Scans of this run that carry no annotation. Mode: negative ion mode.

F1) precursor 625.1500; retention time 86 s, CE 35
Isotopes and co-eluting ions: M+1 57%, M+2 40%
(86.074 44.0) (91.985 44.8) (100.933 100.0) (129.983 42.0) (158.975 76.3) (181.055 48.0) (223.749 50.2) (248.838 47.0) (284.931 62.4) (337.853 52.9) (445.087 49.0) (468.465 45.5) (559.063 49.5).

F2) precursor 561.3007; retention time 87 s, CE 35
(112.985 100.0) (228.249 57.2) (283.864 57.9) (312.177 73.9) (471.505 64.7) (523.331 80.8) (532.365 62.4).

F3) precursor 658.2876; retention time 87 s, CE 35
(100.933 11.2) (112.985 6.3) (112.997 4.6) (154.082 5.5) (185.970 5.9) (280.134 5.1) (373.908 5.9) (375.237 21.0) (462.284 18.7) (480.295 100.0) (510.494 5.3) (612.392 52.1).

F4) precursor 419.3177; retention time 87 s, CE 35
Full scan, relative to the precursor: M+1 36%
(79.015 16.2) (89.024 100.0) (89.027 19.5) (148.956 31.0) (177.781 17.2) (340.677 15.1) (357.281 63.7).

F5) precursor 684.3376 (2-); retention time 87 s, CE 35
(131.554 9.3) (162.934 8.2) (173.399 19.9) (173.408 100.0) (182.943 9.2) (210.653 9.4) (217.191 9.6) (475.117 10.1) (516.436 11.7) (587.819 11.8) (593.204 11.2) (640.578 11.9) (640.874 10.4) (889.303 10.5).

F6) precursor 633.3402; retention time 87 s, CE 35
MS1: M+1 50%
(104.999 77.1) (155.071 90.4) (172.155 91.7) (184.968 76.8) (381.804 100.0) (433.325 96.4) (588.954 89.8).

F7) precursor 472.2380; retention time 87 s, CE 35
(78.873 77.9) (132.061 97.7) (168.088 96.7) (246.847 93.0) (318.203 100.0) (361.348 93.9).

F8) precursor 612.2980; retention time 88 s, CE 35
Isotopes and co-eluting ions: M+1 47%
(82.917 43.0) (112.985 100.0) (135.938 41.8) (147.885 43.6) (155.045 43.6) (170.903 45.6) (234.923 40.6) (244.197 40.8) (281.957 46.2) (297.289 62.4) (410.458 47.8) (443.884 50.2) (472.993 41.7) (558.642 48.8).

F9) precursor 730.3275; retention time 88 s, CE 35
(100.933 48.1) (158.976 100.0) (171.825 27.0) (244.128 29.7) (354.260 27.9) (462.287 43.2) (552.339 44.0) (594.383 40.8) (602.129 34.8) (620.686 28.6) (684.435 44.4).

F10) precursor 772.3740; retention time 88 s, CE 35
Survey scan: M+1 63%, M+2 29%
(100.933 100.0) (115.920 68.6) (119.943 26.6) (158.974 98.5) (206.223 32.6) (402.819 37.0) (403.696 35.3) (416.356 34.4) (422.003 38.1) (462.286 37.7) (510.295 34.9) (589.260 34.4) (594.382 53.4).

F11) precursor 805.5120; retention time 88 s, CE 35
(99.124 23.1) (100.933 43.7) (108.046 22.4) (108.874 26.4) (131.999 29.2) (158.975 55.6) (162.039 33.1) (175.834 34.5) (240.275 41.8) (360.047 44.7) (627.520 100.0) (759.612 67.8).

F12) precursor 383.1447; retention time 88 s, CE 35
(69.083 32.4) (69.897 31.9) (84.008 100.0) (126.070 37.2) (161.958 34.8) (178.896 58.9) (246.883 45.0) (348.867 35.8) (370.180 35.0).

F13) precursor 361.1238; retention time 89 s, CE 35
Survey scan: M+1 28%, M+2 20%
(61.988 100.0) (64.034 6.8) (72.961 7.0) (104.098 6.9) (256.267 7.3).

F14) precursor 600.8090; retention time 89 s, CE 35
(83.924 60.0) (160.133 60.2) (193.134 50.7) (251.010 63.1) (275.201 61.3) (328.860 83.4) (329.709 63.4) (334.965 62.3) (362.811 59.7) (396.845 100.0) (478.280 54.0) (489.258 58.4).

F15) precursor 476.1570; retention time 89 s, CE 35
(112.969 98.1) (136.020 100.0) (302.844 96.0) (390.696 85.2).

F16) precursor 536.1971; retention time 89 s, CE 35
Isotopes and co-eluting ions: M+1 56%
(100.933 89.6) (114.120 56.0) (128.079 52.1) (131.885 49.8) (225.998 76.5) (311.369 58.1) (358.095 100.0) (490.193 97.7).

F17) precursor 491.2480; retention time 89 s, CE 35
(75.000 4.5) (94.007 4.6) (100.933 97.9) (115.920 62.2) (140.936 4.9) (158.975 100.0) (246.850 4.7) (331.265 8.3) (347.992 5.6).

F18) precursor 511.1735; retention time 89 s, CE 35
(75.900 14.2) (92.864 15.3) (102.956 43.1) (158.975 21.2) (230.059 15.7) (315.061 33.4) (333.072 100.0) (465.169 84.5).

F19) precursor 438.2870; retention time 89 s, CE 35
(124.055 100.0) (276.060 78.9) (342.719 75.7) (382.052 78.3) (382.383 91.2) (418.836 94.3).

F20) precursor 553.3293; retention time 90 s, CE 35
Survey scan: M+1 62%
(83.900 48.0) (100.909 68.1) (100.933 100.0) (158.975 92.0) (190.108 51.1) (198.832 49.4) (369.655 51.0) (414.861 48.4) (447.740 57.6) (475.171 49.6).

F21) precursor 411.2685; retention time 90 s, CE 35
(84.701 16.4) (85.599 13.7) (145.509 11.9) (163.990 14.5) (167.301 15.5) (173.399 18.6) (173.408 100.0) (176.212 11.7) (186.420 12.2) (200.687 12.1) (244.425 14.4) (355.553 13.2) (365.097 13.7).

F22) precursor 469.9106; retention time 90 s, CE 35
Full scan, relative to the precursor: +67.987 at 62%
(76.005 39.3) (124.028 32.4) (129.975 100.0) (170.113 34.1) (201.917 38.2) (342.396 33.9).

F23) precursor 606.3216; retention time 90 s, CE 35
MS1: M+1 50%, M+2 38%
(88.064 80.3) (100.933 100.0) (156.138 96.1) (239.909 97.3) (314.106 86.4) (342.125 97.4) (369.145 89.3) (467.942 84.5).

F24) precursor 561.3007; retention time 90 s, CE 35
(112.985 100.0) (184.850 28.6) (330.961 32.3) (385.813 41.9) (405.808 34.1) (429.019 30.9) (432.278 36.7) (443.389 32.3).

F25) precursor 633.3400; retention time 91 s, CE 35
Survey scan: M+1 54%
(91.965 100.0) (250.307 82.3) (309.730 90.8) (355.781 83.4) (383.391 76.9) (418.716 80.9).

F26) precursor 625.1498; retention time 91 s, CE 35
(151.108 73.0) (225.756 73.5) (234.039 93.5) (315.814 89.5) (318.009 100.0) (442.650 85.5) (467.073 88.9) (576.941 94.2).

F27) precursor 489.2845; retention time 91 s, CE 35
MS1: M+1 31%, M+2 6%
(68.995 36.8) (112.985 100.0) (153.892 3.9) (163.012 3.3).

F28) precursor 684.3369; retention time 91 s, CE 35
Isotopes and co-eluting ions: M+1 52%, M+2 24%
(97.942 6.5) (112.985 100.0) (123.995 7.9) (196.210 7.5) (260.773 7.5) (268.259 7.6) (355.064 9.3) (587.225 8.5) (620.394 7.9).

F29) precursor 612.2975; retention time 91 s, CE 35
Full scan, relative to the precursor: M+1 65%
(83.891 28.4) (112.985 100.0) (137.864 22.1) (145.010 24.9) (198.902 22.9) (214.010 22.6) (283.807 26.4) (407.371 27.5) (407.404 26.0) (454.140 27.8) (508.767 26.2).

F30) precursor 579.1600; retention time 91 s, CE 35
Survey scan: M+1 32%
(76.082 12.4) (87.943 11.0) (89.357 11.8) (110.786 13.1) (112.985 37.0) (147.285 13.2) (147.295 21.1) (147.305 26.7) (147.313 52.5) (147.323 20.7) (147.331 16.2) (147.349 13.4) (169.743 12.5) (173.405 100.0).

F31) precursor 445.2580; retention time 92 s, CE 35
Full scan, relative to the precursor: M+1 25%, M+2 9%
(68.995 39.0) (112.985 100.0).

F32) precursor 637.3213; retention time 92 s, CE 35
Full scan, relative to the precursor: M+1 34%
(87.045 16.7) (112.985 100.0) (112.989 17.2) (182.829 26.4) (305.171 18.5) (323.784 20.9) (329.394 23.9) (627.046 22.8).

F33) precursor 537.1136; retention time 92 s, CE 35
(112.985 100.0) (114.969 55.2) (127.006 52.0) (214.944 50.9) (235.120 53.0) (242.067 52.8) (252.748 60.8) (266.336 54.1) (375.049 59.4).

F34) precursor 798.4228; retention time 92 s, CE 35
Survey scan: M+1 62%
(102.892 38.2) (112.985 100.0) (137.969 53.9) (187.184 62.8) (197.993 65.7) (271.041 69.9) (286.100 66.9) (298.046 75.6) (305.279 70.0) (704.476 78.0).

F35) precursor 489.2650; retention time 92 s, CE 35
(68.995 24.4) (112.985 100.0) (124.075 5.2) (156.933 5.0) (192.817 5.1) (195.246 5.7) (444.996 5.6).

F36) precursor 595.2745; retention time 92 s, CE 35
(79.948 37.3) (112.985 100.0) (294.932 38.9) (333.757 40.6) (340.111 33.5) (343.026 35.6) (419.046 37.6) (431.443 32.9) (444.413 46.2).

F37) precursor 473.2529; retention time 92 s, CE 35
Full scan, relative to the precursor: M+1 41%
(68.995 28.8) (87.974 6.8) (107.995 6.7) (112.985 100.0) (124.056 7.1) (153.066 9.0) (177.895 6.4) (276.196 7.0) (465.139 6.8).

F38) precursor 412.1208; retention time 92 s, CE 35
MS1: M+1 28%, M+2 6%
(68.995 49.7) (68.997 9.7) (80.916 9.2) (105.118 6.9) (112.985 100.0) (161.100 7.5) (195.154 7.3) (203.972 7.5) (370.240 8.2).

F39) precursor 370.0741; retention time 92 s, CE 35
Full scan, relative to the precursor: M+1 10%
(68.995 45.4) (76.097 5.4) (83.023 4.8) (83.890 4.8) (112.985 100.0) (124.063 6.9) (186.924 5.1) (193.912 4.6) (235.164 5.0) (247.240 4.2).

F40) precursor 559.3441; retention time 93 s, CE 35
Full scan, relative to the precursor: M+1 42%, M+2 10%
(112.985 100.0) (116.083 16.9) (137.095 16.8) (160.135 17.8) (188.911 17.2) (212.052 15.6) (271.282 15.8) (377.439 18.7) (449.801 18.3) (485.842 17.6) (520.899 18.0) (535.800 21.5).

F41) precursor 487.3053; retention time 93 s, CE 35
(68.995 31.2) (79.065 15.0) (105.036 14.0) (112.985 100.0) (187.138 15.1) (208.202 14.5) (246.794 15.7).

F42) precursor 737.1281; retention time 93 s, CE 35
(137.023 76.7) (195.785 31.1) (195.796 34.2) (234.280 34.9) (257.044 100.0) (297.713 34.3) (357.382 36.7) (371.030 34.4) (377.067 56.5) (466.985 41.1) (484.396 36.3) (497.084 48.6) (564.175 47.5) (612.190 37.2).

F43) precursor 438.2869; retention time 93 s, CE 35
(69.490 16.0) (106.316 15.9) (168.742 16.2) (173.409 100.0) (179.951 15.8) (225.738 16.6) (402.229 21.8).

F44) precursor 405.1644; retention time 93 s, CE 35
(69.058 18.4) (73.910 17.8) (75.032 21.5) (128.886 18.5) (145.061 16.9) (216.941 20.3) (242.105 21.6) (257.129 72.9) (331.266 100.0).

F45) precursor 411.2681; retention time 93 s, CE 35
(78.918 100.0) (80.891 68.3) (97.954 67.9) (107.098 66.6) (312.035 70.6) (358.955 74.8).

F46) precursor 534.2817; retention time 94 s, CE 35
(124.019 96.3) (192.181 83.0) (213.204 85.9) (238.876 97.7) (388.151 100.0).

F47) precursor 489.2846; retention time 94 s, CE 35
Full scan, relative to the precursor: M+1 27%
(68.995 25.8) (112.985 100.0) (151.897 6.5) (167.872 7.1) (197.895 7.1) (233.032 6.6) (253.882 7.8) (326.156 7.4) (406.285 7.6) (473.717 7.8).

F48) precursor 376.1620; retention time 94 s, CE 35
(68.023 37.9) (141.184 36.0) (151.103 40.8) (340.186 100.0).

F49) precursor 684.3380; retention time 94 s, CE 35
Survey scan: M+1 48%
(83.966 25.3) (111.099 24.3) (112.985 100.0) (209.084 26.9) (224.169 25.7) (227.961 23.8) (274.166 24.8) (332.721 24.9) (340.053 27.1) (420.178 24.3) (421.018 26.1) (467.289 28.6) (612.335 25.2).

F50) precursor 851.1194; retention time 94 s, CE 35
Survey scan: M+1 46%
(109.906 54.1) (112.985 72.0) (121.976 56.4) (127.917 61.3) (232.806 97.6) (405.268 100.0) (525.682 95.6).

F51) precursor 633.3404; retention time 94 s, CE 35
(100.032 69.6) (128.893 76.9) (185.173 80.9) (213.177 79.4) (217.206 79.7) (541.009 76.6) (588.797 87.0) (622.854 100.0).

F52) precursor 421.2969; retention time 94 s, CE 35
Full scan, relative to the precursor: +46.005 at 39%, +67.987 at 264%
(66.907 29.0) (76.990 33.8) (89.024 100.0) (112.985 34.4) (243.967 32.2) (266.985 41.1) (303.872 29.8) (316.981 57.2).

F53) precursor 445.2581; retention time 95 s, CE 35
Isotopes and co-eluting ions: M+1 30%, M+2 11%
(68.995 39.5) (97.961 6.0) (112.985 100.0) (123.998 6.3) (176.834 7.1) (211.841 6.9) (251.023 6.1) (291.745 7.8) (305.181 6.9) (306.178 6.4).

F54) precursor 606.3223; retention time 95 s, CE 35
(146.971 77.8) (204.943 88.1) (298.123 100.0) (440.931 85.5) (479.534 91.2).

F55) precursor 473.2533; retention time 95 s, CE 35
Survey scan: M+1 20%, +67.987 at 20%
(68.995 42.8) (78.966 11.6) (112.985 100.0) (126.958 9.5) (184.842 10.3) (272.275 10.2) (299.831 11.3) (328.981 12.0) (337.959 9.8).

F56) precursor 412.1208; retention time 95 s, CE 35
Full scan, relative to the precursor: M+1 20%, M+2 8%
(68.995 47.6) (76.090 6.8) (112.985 100.0) (113.988 10.0) (144.921 8.8) (168.988 29.0) (249.160 6.3) (314.049 6.9) (350.841 8.3) (368.975 26.6).

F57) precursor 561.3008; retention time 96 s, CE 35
(74.109 18.1) (81.061 17.3) (112.985 100.0) (123.879 17.7) (183.047 15.5) (515.309 16.6).

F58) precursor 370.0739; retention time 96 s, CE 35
(68.995 47.8) (71.091 4.9) (112.985 100.0) (123.092 4.3) (124.025 6.4) (164.166 4.5) (200.122 4.5) (205.802 4.5) (211.151 4.1) (352.185 5.9).

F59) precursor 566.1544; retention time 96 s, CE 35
(80.034 67.3) (136.009 79.8) (162.143 84.5) (328.249 79.4) (399.190 89.2) (566.148 100.0).

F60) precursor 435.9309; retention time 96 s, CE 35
(68.065 71.1) (95.091 64.8) (112.985 100.0) (188.230 80.7) (339.037 76.8) (345.985 71.9) (383.448 76.6) (429.034 67.9).

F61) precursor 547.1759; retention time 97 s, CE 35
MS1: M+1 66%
(159.893 31.5) (160.892 100.0) (303.102 23.5) (318.978 27.6) (368.774 24.0) (508.305 23.7) (529.167 29.5) (547.177 28.3).

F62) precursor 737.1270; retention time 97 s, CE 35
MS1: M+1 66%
(137.024 75.8) (155.122 25.9) (212.043 28.6) (257.044 100.0) (307.806 32.1) (328.361 32.4) (377.065 45.3) (478.925 40.9) (497.085 82.8).

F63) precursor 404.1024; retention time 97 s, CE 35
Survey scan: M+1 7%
(96.949 62.7) (155.140 70.9) (164.895 100.0) (329.197 67.0) (332.358 72.1) (376.995 69.1).

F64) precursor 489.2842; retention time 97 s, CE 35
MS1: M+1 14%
(68.995 32.3) (71.997 3.5) (82.028 3.5) (112.985 100.0) (124.032 3.6) (175.793 3.8) (224.828 4.3) (224.938 3.7) (302.759 4.1) (317.265 3.5).

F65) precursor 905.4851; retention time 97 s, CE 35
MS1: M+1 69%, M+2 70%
(124.039 6.9) (386.340 10.9) (399.755 9.6) (402.907 9.4) (406.729 10.7) (415.173 10.2) (448.219 9.7) (494.371 10.2) (541.828 11.3) (560.805 10.9) (608.374 35.9) (869.510 100.0).

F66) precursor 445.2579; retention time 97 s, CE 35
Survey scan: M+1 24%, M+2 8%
(68.995 35.6) (69.999 2.0) (112.985 100.0) (113.988 8.1) (124.029 1.4) (199.083 1.7) (264.029 1.4) (278.113 1.5) (286.176 1.5) (296.057 1.5).

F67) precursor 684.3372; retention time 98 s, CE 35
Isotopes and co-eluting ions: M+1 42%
(85.930 10.2) (111.984 9.9) (112.985 100.0) (120.939 9.9) (154.154 12.4) (234.253 12.4) (329.942 10.8).

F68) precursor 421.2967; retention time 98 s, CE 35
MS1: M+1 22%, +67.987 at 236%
(64.883 5.6) (68.995 5.7) (89.024 100.0) (112.985 9.8) (129.078 5.3) (256.206 5.7) (266.985 12.9) (316.981 42.7) (336.988 15.8) (341.931 5.5) (357.282 8.3) (372.704 5.2).

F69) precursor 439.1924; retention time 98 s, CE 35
(67.947 9.1) (68.995 14.6) (71.937 9.9) (96.960 100.0) (96.969 14.4) (112.985 52.5) (123.991 13.5) (141.933 9.8) (212.042 12.0) (250.179 9.3) (251.117 9.8) (305.792 10.3) (353.050 14.0) (398.912 11.2).

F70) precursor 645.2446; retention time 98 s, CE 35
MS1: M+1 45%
(97.008 11.7) (156.005 10.9) (156.928 10.7) (233.273 12.6) (268.982 100.0) (312.971 14.7) (602.602 12.3).

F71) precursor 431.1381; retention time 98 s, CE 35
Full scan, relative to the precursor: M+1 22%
(89.024 100.0) (101.024 29.4) (112.985 25.8) (161.044 22.4) (203.156 18.5) (221.066 19.3) (240.924 18.3) (385.277 30.6).

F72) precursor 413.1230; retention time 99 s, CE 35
(68.995 2.2) (112.985 7.3) (118.992 10.5) (168.989 100.0) (196.983 1.8) (218.985 28.2) (333.148 1.8) (368.975 86.4).

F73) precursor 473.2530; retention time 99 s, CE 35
(68.995 25.3) (112.985 100.0) (123.156 11.8) (152.032 12.2) (328.980 13.4) (383.741 11.8) (423.492 11.2).

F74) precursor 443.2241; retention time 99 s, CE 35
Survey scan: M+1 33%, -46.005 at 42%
(68.995 19.3) (80.955 8.3) (112.985 100.0) (136.883 8.5) (215.015 7.8) (329.802 8.4) (403.139 9.1).

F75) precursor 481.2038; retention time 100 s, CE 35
(95.876 34.3) (112.985 100.0) (131.924 39.5) (139.950 35.6) (150.817 33.7) (162.859 34.4) (213.901 40.1).

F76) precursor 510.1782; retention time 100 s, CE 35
(92.475 12.0) (106.368 15.7) (107.417 12.2) (112.985 29.2) (115.786 15.1) (147.283 13.5) (147.292 17.9) (147.301 23.1) (147.310 46.7) (147.321 27.3) (147.330 19.0) (173.405 100.0) (283.686 12.7) (469.727 15.7).

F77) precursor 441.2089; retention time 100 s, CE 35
(67.097 12.6) (67.926 14.8) (67.996 13.4) (68.995 28.6) (112.985 100.0) (158.975 13.2) (174.955 14.1) (186.074 15.9) (316.980 14.0) (355.438 12.9) (405.091 22.2) (420.919 12.5).

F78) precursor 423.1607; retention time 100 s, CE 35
(68.995 19.9) (89.024 29.1) (112.985 100.0) (226.974 32.3) (300.815 12.3) (330.978 26.2) (338.133 12.7).

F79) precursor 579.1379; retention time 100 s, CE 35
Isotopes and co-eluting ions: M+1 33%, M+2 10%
(112.985 6.3) (121.029 14.7) (146.024 8.9) (148.039 8.6) (149.023 59.0) (152.035 6.2) (262.050 100.0) (280.060 47.9) (298.070 25.3) (411.094 6.0) (412.080 10.7) (429.107 9.9) (430.091 18.7) (579.138 50.2).

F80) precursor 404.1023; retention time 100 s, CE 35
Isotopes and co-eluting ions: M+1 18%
(100.933 59.8) (133.969 49.6) (146.955 46.0) (204.941 55.9) (214.077 49.0) (215.746 47.2) (232.103 48.7) (235.147 44.2) (272.821 47.4) (404.099 100.0).

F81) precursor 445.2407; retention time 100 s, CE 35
(68.995 34.0) (72.992 2.1) (112.985 100.0) (118.992 6.2) (124.084 1.9) (216.788 1.8) (262.050 3.3) (380.975 38.4) (383.182 2.1).

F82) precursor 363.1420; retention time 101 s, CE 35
(61.988 3.9) (118.992 32.2) (127.882 1.1) (138.099 1.1) (168.989 85.8) (171.868 1.2) (246.829 1.0) (297.156 2.0) (318.978 100.0) (319.000 1.4) (327.215 3.3) (347.747 1.1).

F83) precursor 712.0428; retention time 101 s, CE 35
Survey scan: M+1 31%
(168.990 42.3) (182.832 7.4) (198.975 8.9) (218.988 8.0) (298.072 22.8) (328.994 8.6) (368.977 100.0) (403.134 10.4) (515.843 8.8) (640.832 9.4).

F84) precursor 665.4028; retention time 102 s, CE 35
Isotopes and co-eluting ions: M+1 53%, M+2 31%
(158.114 7.7) (199.143 8.7) (233.080 8.1) (244.220 9.1) (256.982 8.2) (266.189 8.3) (287.202 16.8) (331.191 26.6) (333.205 15.5) (345.349 8.5) (447.394 8.5) (449.797 8.0) (485.561 7.9) (665.404 100.0).

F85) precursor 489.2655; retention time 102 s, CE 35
(100.933 17.5) (108.045 25.1) (112.985 32.9) (152.034 100.0) (153.038 38.9) (158.974 10.0) (175.883 6.1) (183.194 7.1) (192.066 12.1) (280.061 10.0) (285.329 7.4) (322.126 13.4) (381.431 6.6) (443.279 9.2).

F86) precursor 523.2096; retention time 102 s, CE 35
(85.974 6.2) (96.959 7.7) (112.985 23.5) (131.028 8.5) (143.927 7.3) (229.098 7.5) (344.381 7.5) (357.654 7.2) (392.975 100.0) (460.141 12.4) (484.821 7.4).

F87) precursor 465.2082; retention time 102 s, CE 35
(124.055 32.5) (191.181 27.6) (208.924 35.4) (262.050 41.2) (263.052 38.7) (266.928 34.4) (280.060 100.0) (315.311 33.0) (356.918 31.9) (402.082 55.8) (421.332 39.3).

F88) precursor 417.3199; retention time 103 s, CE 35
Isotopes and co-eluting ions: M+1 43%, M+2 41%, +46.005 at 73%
(66.922 3.4) (104.875 4.2) (265.298 3.6) (316.971 3.4) (341.848 3.6) (342.858 3.9) (366.782 4.0) (373.082 4.4) (373.812 3.3) (415.305 9.3) (417.320 100.0).

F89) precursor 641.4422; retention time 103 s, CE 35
(104.084 47.2) (105.018 40.7) (206.128 44.3) (208.806 41.7) (226.756 40.6) (280.060 41.9) (313.238 93.6) (327.198 50.4) (335.985 49.2) (403.096 47.8) (461.174 44.5) (467.840 41.3) (531.169 44.2) (641.447 100.0).

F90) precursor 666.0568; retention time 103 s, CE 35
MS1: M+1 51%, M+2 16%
(179.009 0.5) (184.039 1.5) (221.060 1.0) (249.054 1.3) (358.999 1.5) (486.030 0.7) (515.044 0.8) (543.038 0.7) (620.065 4.6) (636.059 1.8) (652.055 1.2) (666.057 100.0).

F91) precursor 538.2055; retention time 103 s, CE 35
(83.915 31.4) (87.108 34.7) (160.826 29.2) (280.060 100.0).

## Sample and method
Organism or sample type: Homo sapiens
Mass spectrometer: Obitrap ID-X Tribrid
Method: HILIC, negative ESI, metabolomics
Clinical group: deceased body donor
Time: 219 days post-mortem
Material: tibial bone
Decomposition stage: Skeletonised
Study: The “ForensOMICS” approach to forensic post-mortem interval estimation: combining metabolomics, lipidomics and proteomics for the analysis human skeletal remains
